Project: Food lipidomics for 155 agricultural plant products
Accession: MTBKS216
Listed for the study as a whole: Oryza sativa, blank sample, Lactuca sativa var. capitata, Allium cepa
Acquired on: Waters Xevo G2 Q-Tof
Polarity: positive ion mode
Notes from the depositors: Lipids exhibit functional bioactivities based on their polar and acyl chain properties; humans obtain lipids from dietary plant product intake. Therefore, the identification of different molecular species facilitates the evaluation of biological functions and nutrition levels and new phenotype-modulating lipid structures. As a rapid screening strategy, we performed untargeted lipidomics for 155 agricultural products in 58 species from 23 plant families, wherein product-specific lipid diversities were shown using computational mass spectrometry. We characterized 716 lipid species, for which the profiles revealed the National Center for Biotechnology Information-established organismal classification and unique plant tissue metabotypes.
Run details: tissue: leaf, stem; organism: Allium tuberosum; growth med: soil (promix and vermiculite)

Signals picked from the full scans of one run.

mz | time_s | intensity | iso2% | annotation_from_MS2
681.630 | 408 | 2.3e4 | - |
698.655 | 408 | 2.2e4 | 14 |
721.620 | 408 | 4.3e3 | - |
217.195 | 408 | 3.3e3 | - |
191.180 | 408 | 3.0e3 | - |
259.242 | 408 | 2.1e3 | - |
436.484 | 408 | 1.9e3 | - |
807.537 | 409 | 1.3e4 | 4 |
805.538 | 409 | 1.1e4 | - |
437.471 | 409 | 3.7e3 | - |
585.578 | 409 | 2.7e3 | - |
149.132 | 409 | 2.5e3 | - |
189.164 | 409 | 2.3e3 | - |
163.150 | 409 | 1.7e3 | - |
906.256 | 411 | 4.2e4 | 76 |
947.280 | 411 | 4.7e3 | 81 |
864.628 | 413 | 1.3e5 | 24 |
922.681 | 413 | 5.8e3 | - |
486.765 | 413 | 3.3e3 | - |
972.515 | 413 | 2.9e3 | - |
970.526 | 413 | 2.4e3 | - |
1464.985 | 414 | 3.7e3 | - |
485.765 | 414 | 2.2e3 | - |
872.574 | 416 | 3.3e3 | - |
718.694 | 417 | 2.1e3 | - |
697.625 | 418 | 2.1e3 | - |
714.650 | 419 | 1.4e4 | - |
636.642 | 421 | 6.3e3 | - |
722.662 | 421 | 4.4e3 | - |
743.520 | 421 | 2.8e3 | - |
654.652 | 421 | 3.6e4 | 12 |
619.615 | 421 | 1.0e4 | 12 |
855.514 | 421 | 3.2e3 | 107 |
745.526 | 421 | 2.7e3 | - |
749.617 | 421 | 2.4e3 | - |
766.645 | 422 | 1.1e4 | - |
617.548 | 422 | 3.0e3 | - |
748.603 | 423 | 2.4e3 | - |
826.688 | 424 | 2.4e3 | 12 |
888.758 | 425 | 6.2e3 | - |
889.756 | 425 | 3.3e3 | - |
812.652 | 426 | 4.0e4 | 21 |
1467.003 | 426 | 8.3e3 | 34 |
795.626 | 426 | 7.3e3 | - |
698.584 | 426 | 6.2e3 | - |
853.679 | 426 | 6.0e3 | 24 |
197.080 | 426 | 3.9e3 | - |
716.667 | 426 | 3.0e3 | - |
1449.974 | 426 | 2.4e3 | - |
901.526 | 426 | 1.9e3 | - |
1450.964 | 426 | 1.8e3 | - |
752.632 | 426 | 2.7e3 | - |
768.661 | 428 | 3.2e4 | 20 | C53H86NO2+
857.531 | 428 | 7.9e3 | 91 |
890.719 | 429 | 1.5e5 | 21 |
931.747 | 429 | 1.2e4 | 28 |
750.626 | 429 | 6.8e3 | - |
751.630 | 429 | 6.6e3 | 16 |
896.681 | 430 | 2.0e3 | - |
852.702 | 432 | 4.0e3 | - |
594.477 | 432 | 2.3e3 | - |
882.730 | 434 | 7.2e3 | 23 |
535.428 | 434 | 5.3e3 | - |
878.719 | 434 | 2.4e3 | 33 |
595.476 | 434 | 1.7e3 | - |
878.709 | 434 | 3.1e3 | - |
840.705 | 435 | 3.8e3 | - |
863.619 | 435 | 1.8e3 | - |
1021.300 | 436 | 4.8e3 | 98 |
980.276 | 436 | 3.8e4 | 89 |
866.722 | 439 | 1.1e4 | 25 | TG 52:7, C55H92O6 [M+NH4]+
866.719 | 440 | 1.0e4 | 26 | TG 52:7, C55H92O6 [M+NH4]+
465.502 | 440 | 4.6e3 | - |
616.564 | 442 | 3.7e3 | - |
902.781 | 444 | 1.6e3 | - |
892.735 | 445 | 2.5e5 | 20 | C57H98NO6+
933.762 | 445 | 1.2e4 | 24 |
784.729 | 447 | 4.2e5 | 19 |
749.693 | 447 | 2.2e4 | - |
766.717 | 447 | 2.0e4 | 14 |
873.603 | 447 | 1.5e4 | 101 |
854.721 | 447 | 1.5e4 | 18 |
191.179 | 447 | 2.6e3 | - |
189.165 | 447 | 2.5e3 | - |
826.769 | 447 | 2.5e3 | - |
149.133 | 447 | 1.8e3 | - |
203.179 | 450 | 2.5e3 | - |
842.724 | 451 | 8.6e3 | - |
880.741 | 451 | 4.4e3 | - |
391.277 | 451 | 1.9e3 | - |
917.803 | 452 | 8.5e3 | - |
994.846 | 452 | 2.6e3 | - |
1179.788 | 453 | 1.9e3 | - |
537.442 | 455 | 8.9e4 | 8 |
536.436 | 455 | 8.2e4 | - |
553.438 | 455 | 8.9e3 | - |
147.931 | 455 | 1.8e3 | - |
177.164 | 455 | 1.8e3 | - |
1008.838 | 455 | 1.7e3 | - |
535.428 | 456 | 2.0e4 | - |
581.434 | 456 | 1.7e4 | 12 |
595.482 | 456 | 2.7e3 | - |
444.374 | 456 | 1.8e3 | - |
654.620 | 457 | 1.8e3 | - |
868.737 | 458 | 1.5e5 | 20 | C55H98NO6+
722.715 | 458 | 7.3e4 | 14 |
782.718 | 458 | 1.4e4 | - |
687.676 | 458 | 9.0e3 | - |
909.765 | 458 | 7.2e3 | - |
705.706 | 458 | 3.8e3 | - |
873.683 | 458 | 1.9e3 | - |
911.780 | 458 | 1.7e3 | - |
894.753 | 460 | 2.5e5 | 20 |
1054.296 | 460 | 3.0e4 | 97 |
935.781 | 460 | 1.0e4 | - |
1097.322 | 460 | 5.3e3 | - |
1096.328 | 460 | 4.7e3 | - |
1010.836 | 463 | 1.7e3 | - |
857.743 | 465 | 6.1e3 | - |
880.717 | 466 | 4.1e4 | - |
921.755 | 466 | 9.0e3 | - |
994.860 | 466 | 5.1e3 | 29 |
930.810 | 466 | 2.9e3 | - |
197.079 | 466 | 2.7e3 | - |
844.739 | 468 | 7.6e3 | 13 |
706.648 | 468 | 3.0e3 | - |
766.647 | 470 | 6.5e5 | 18 |
857.520 | 470 | 1.8e4 | 18 |
855.520 | 470 | 1.8e4 | - |
749.621 | 470 | 1.7e4 | - |
644.595 | 470 | 5.6e3 | - |
751.628 | 470 | 3.5e3 | - |
883.755 | 470 | 3.3e3 | - |
787.580 | 470 | 2.0e3 | - |
874.791 | 474 | 3.8e3 | - |
875.706 | 474 | 3.4e3 | - |
611.555 | 474 | 2.3e3 | - |
870.752 | 476 | 1.9e5 | 20 | C55H100NO6+
911.784 | 476 | 1.2e4 | - |
896.769 | 478 | 2.3e5 | 22 | TG 54:6, C57H98O6 [M+NH4]+
937.796 | 478 | 1.4e4 | - |
944.826 | 478 | 7.4e3 | - |
901.728 | 478 | 3.3e3 | 39 |
940.803 | 478 | 1.7e3 | - |
939.818 | 479 | 2.7e3 | - |
967.818 | 479 | 1.7e3 | - |
858.752 | 480 | 5.2e3 | - |
832.739 | 480 | 2.7e3 | - |
852.794 | 483 | 6.6e4 | 22 |
1128.318 | 483 | 2.3e4 | - |
943.668 | 483 | 6.8e3 | - |
941.666 | 483 | 6.0e3 | - |
658.613 | 483 | 3.9e3 | - |
1170.346 | 483 | 3.8e3 | - |
820.741 | 483 | 3.3e3 | - |
1173.352 | 483 | 1.6e3 | - |
922.785 | 484 | 9.4e3 | - |
1169.340 | 484 | 3.0e3 | - |
817.768 | 484 | 1.9e3 | - |
782.721 | 485 | 1.6e3 | - |
682.648 | 488 | 7.1e3 | 15 |
884.765 | 488 | 6.5e3 | - |
808.738 | 488 | 2.3e3 | - |
795.602 | 488 | 2.0e3 | - |
812.634 | 488 | 2.0e3 | - |
846.751 | 490 | 3.8e4 | 16 | TG 50:3, C53H96O6 [M+NH4]+
966.824 | 490 | 4.8e3 | - |
887.783 | 490 | 3.6e3 | - |
966.832 | 491 | 4.4e3 | - |
872.768 | 492 | 2.0e5 | 20 |
913.796 | 492 | 1.4e4 | 26 |
877.729 | 492 | 3.8e3 | 19 |
893.695 | 492 | 2.5e3 | - |
988.852 | 492 | 1.8e3 | - |
877.722 | 493 | 4.8e3 | - |
901.810 | 495 | 2.7e3 | - |
898.784 | 495 | 6.2e4 | 22 | TG 54:5, C57H100O6 [M+NH4]+
939.812 | 495 | 5.1e3 | - |
834.749 | 495 | 3.0e3 | 11 |
790.777 | 496 | 9.8e3 | - |
796.738 | 497 | 2.3e3 | 11 |
736.750 | 499 | 5.0e3 | 12 |
942.859 | 499 | 1.7e3 | - |
672.626 | 499 | 1.6e3 | - |
903.742 | 499 | 1.8e3 | - |
924.801 | 501 | 9.1e3 | 29 |
822.754 | 502 | 3.0e3 | - |
1246.362 | 503 | 2.2e3 | 27 |
1202.332 | 504 | 1.8e4 | - |
994.857 | 504 | 6.2e3 | - |
1244.369 | 504 | 2.2e3 | - |
996.881 | 504 | 2.1e3 | - |
860.764 | 504 | 1.8e3 | - |
887.782 | 506 | 2.1e3 | - |
853.719 | 508 | 2.8e3 | - |
848.761 | 508 | 6.1e4 | 18 | TG 50:2, C53H98O6 [M+NH4]+
889.788 | 508 | 5.8e3 | 29 |
924.793 | 510 | 6.6e3 | 26 |
874.778 | 511 | 2.9e4 | 21 | C55H104NO6+
915.803 | 511 | 3.6e3 | - |
